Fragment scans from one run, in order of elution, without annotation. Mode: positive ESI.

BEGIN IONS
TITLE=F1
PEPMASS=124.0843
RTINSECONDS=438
79.0530 7
113.9636 6
124.0856 100
END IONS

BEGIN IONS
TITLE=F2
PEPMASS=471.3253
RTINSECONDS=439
89.0584 15
109.1014 7
117.0720 10
117.0920 6
133.0846 20
160.0542 10
163.1447 7
189.0188 9
191.0785 8
207.7883 15
220.2088 12
233.2367 14
245.2351 12
312.2266 7
409.2121 7
427.4232 8
469.3180 8
471.3279 100
END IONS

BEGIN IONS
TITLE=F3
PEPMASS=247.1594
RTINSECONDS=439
124.0855 100
125.0849 6
134.1048 9
135.0777 11
148.0858 4
161.0047 9
165.1099 4
230.1298 6
247.1604 11
END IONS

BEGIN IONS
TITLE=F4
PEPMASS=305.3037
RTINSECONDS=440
80.0475 41
105.0651 19
123.1200 43
231.0793 18
283.1756 20
300.3263 27
303.3091 22
305.3022 100
END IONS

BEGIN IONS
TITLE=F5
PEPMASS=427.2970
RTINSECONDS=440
135.1113 68
177.1111 41
247.2495 100
251.1623 61
281.2571 75
306.2830 61
348.0784 75
356.8598 48
367.2831 41
377.2938 50
380.3163 61
381.2634 61
410.3484 36
425.3296 45
425.3699 43
END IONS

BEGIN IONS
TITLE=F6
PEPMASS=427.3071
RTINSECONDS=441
89.0572 62
105.0667 66
107.0831 57
109.0998 55
117.0870 60
119.0830 70
144.1425 53
159.1148 62
167.0628 49
168.1349 62
173.1279 62
211.1054 49
332.1818 55
338.3118 51
367.2853 53
425.2920 100
425.3478 51
425.5220 64
END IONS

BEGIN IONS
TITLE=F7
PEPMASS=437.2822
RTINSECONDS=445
81.0691 3
98.9828 33
116.9910 4
123.1126 3
124.0800 3
135.0831 2
155.0049 2
157.0697 3
197.1891 3
197.2253 3
227.1991 3
235.2450 4
243.2122 2
289.0662 3
355.3012 3
377.2645 14
435.3142 8
437.2858 100
END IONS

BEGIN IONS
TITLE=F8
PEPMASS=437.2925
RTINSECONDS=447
98.9828 35
100.9857 2
109.0999 4
137.1288 2
211.1349 2
226.1701 2
257.1932 2
275.2049 2
282.6950 3
321.2741 2
341.0406 2
377.0474 2
377.2652 10
378.2678 8
419.3296 4
421.8289 2
435.3152 9
437.2868 100
END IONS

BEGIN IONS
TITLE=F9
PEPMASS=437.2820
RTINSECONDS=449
80.9739 4
98.9816 55
100.9874 4
109.1000 3
111.1181 3
163.1149 3
169.0208 3
196.1691 3
227.1869 3
261.2539 3
301.2457 4
317.2412 2
321.2740 3
365.8215 3
377.2701 22
408.2914 3
435.3041 9
437.2868 100
END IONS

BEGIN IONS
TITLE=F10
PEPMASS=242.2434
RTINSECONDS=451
83.0836 19
85.1003 59
120.0738 19
192.1385 26
193.9459 19
223.1650 22
242.2436 100
END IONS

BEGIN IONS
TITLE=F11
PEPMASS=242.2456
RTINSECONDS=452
79.0539 5
85.0982 24
111.1149 9
177.1371 12
184.2039 5
237.8784 7
242.2466 100
END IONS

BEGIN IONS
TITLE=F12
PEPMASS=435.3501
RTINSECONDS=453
98.9823 100
111.1139 5
116.9927 7
121.1017 5
123.1135 6
124.1202 8
133.1004 5
140.0081 6
169.0242 5
197.1636 6
211.2006 5
227.0620 5
236.2447 6
322.1801 6
375.2914 5
377.2563 9
403.2905 6
433.2859 7
END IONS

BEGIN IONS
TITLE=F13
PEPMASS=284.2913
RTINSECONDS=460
125.0838 9
144.1382 9
242.2794 8
270.2825 6
284.2934 100
END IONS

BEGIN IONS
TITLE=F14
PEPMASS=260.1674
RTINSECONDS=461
147.0650 41
160.9662 41
175.0623 100
176.0617 24
188.0608 34
202.0699 28
244.1709 35
END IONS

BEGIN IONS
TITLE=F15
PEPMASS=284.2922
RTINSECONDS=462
88.0731 4
95.0814 3
96.0855 4
97.0990 4
99.0798 3
111.1174 3
125.1002 5
139.0032 4
139.1107 3
153.1292 3
185.1492 3
217.0258 4
242.2567 3
243.2467 3
247.2427 11
259.8966 4
265.2486 7
284.2920 100
END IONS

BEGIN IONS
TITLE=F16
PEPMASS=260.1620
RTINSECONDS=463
161.0445 5
175.0615 28
176.0626 9
188.0573 6
241.0961 10
260.1629 100
END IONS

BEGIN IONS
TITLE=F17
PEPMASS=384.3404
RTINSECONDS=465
83.0871 16
86.0946 11
114.0904 7
123.1150 7
125.1306 7
131.0729 8
135.1187 6
151.1372 7
167.1381 13
179.1582 8
297.3037 7
302.0039 8
303.3029 7
325.2701 7
338.1703 7
338.3402 100
339.3379 12
382.4436 15
END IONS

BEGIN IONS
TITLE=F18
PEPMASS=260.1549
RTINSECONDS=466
105.8957 98
175.0673 100
176.0630 51
187.0535 41
188.0695 92
END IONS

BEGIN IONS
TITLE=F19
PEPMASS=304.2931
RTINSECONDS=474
80.0481 25
101.0573 4
197.1885 3
228.0852 3
302.3035 5
304.2971 100
END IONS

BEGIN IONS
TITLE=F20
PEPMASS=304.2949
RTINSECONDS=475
80.0492 13
162.9034 4
302.2724 2
302.3036 5
304.2989 100
END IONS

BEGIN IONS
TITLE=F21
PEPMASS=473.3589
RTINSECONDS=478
98.9831 14
115.0747 8
115.1093 23
117.0904 100
133.1037 7
135.1131 13
137.1035 9
173.1515 32
175.1301 29
218.1384 8
231.2096 9
233.1785 23
274.2260 10
290.7370 9
300.8755 8
439.3210 7
471.3358 13
473.3576 10
END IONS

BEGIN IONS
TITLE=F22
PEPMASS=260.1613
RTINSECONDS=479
121.1058 5
134.0612 2
146.0585 3
175.0623 11
176.0681 4
177.0739 3
188.0669 2
190.1241 2
208.8833 3
260.1634 100
END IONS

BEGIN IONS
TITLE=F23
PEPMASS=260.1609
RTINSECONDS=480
118.0604 4
147.0429 5
175.0596 33
176.0613 6
188.0688 4
189.0815 7
201.1522 4
244.1312 4
244.1670 6
258.2704 6
260.1628 100
END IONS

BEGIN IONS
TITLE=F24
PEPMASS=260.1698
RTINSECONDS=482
84.0790 14
131.0596 15
146.0553 13
147.0637 16
175.0606 100
177.0780 15
231.0302 12
231.2531 18
END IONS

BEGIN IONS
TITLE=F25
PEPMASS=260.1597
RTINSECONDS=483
134.0648 3
147.0632 4
162.0396 2
175.0622 15
176.0688 9
188.0696 12
241.0909 3
260.1614 100
END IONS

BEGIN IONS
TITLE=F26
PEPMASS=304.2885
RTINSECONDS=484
80.0466 100
123.0799 27
135.1115 27
191.1803 20
302.3030 22
END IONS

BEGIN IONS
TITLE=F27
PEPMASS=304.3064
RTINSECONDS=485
80.0479 100
83.0458 48
162.9073 26
262.8398 33
269.9796 29
END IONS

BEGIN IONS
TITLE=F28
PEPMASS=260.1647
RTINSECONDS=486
146.0534 2
175.0606 14
176.8999 3
188.0654 4
260.1616 100
END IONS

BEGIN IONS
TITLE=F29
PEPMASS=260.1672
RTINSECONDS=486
115.0504 10
175.0601 100
176.0625 20
188.0659 12
189.0513 13
217.1140 15
226.8850 11
END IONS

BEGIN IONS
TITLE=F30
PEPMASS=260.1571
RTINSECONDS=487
174.0502 11
175.0353 20
175.0608 100
176.0694 8
241.1781 22
244.0986 13
258.2809 11
END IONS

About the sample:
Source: Homo sapiens
Mass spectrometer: maXis
Study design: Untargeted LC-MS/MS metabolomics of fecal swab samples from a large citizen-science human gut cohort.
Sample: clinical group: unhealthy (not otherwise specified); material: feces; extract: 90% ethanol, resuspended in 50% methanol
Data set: AmericanGut3K dataset
